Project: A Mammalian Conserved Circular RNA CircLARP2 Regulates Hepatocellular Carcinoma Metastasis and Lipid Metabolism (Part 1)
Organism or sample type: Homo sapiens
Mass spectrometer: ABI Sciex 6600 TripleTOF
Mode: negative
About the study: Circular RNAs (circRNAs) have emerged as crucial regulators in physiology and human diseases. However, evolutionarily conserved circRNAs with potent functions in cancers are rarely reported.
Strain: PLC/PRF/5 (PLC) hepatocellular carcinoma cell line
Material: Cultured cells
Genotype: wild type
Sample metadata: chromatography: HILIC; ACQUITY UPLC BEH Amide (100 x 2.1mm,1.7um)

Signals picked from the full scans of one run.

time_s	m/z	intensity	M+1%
976	953.8088	1.1e5	68
976	1217.7921	9.6e4	59
977	1039.8459	4.8e5	72
977	1499.9991	3.9e5	69
977	452.9244	1.6e5	-
977	1107.8324	1.1e5	83
977	368.8907	9.9e4	-
977	1518.9261	9.5e4	69
978	1065.8617	1.2e5	81
978	1527.9550	1.0e5	77
978	219.8455	9.4e4	-
979	1459.9692	3.7e5	87
980	1557.9273	3.3e5	66
980	1369.9196	3.0e5	74
980	1463.9182	2.7e5	92
980	1479.9080	1.9e5	90
980	1321.9203	1.7e5	87
981	1489.9371	9.2e5	88
981	1506.9263	1.6e5	-
981	1551.9083	1.5e5	98
981	1457.9103	1.4e5	94
982	1483.9199	4.2e5	83
983	1465.0085	1.7e5	-
983	1498.8850	1.3e5	73
983	751.6486	1.1e5	-
984	820.7422	2.0e5	68
984	862.6859	1.6e5	49
985	1578.9271	1.3e5	-
986	712.4896	1.1e5	78
986	846.7589	1.1e5	68
987	1515.9538	8.3e5	87
987	1477.0025	7.2e5	-
987	1509.9366	3.6e5	92
987	1584.9471	1.7e5	-
987	1524.9004	9.5e4	122
987	1493.9550	9.4e4	-
988	708.6896	1.9e5	51
988	1577.9230	1.3e5	-
991	1541.9709	4.4e5	93
991	1532.9359	1.8e5	-
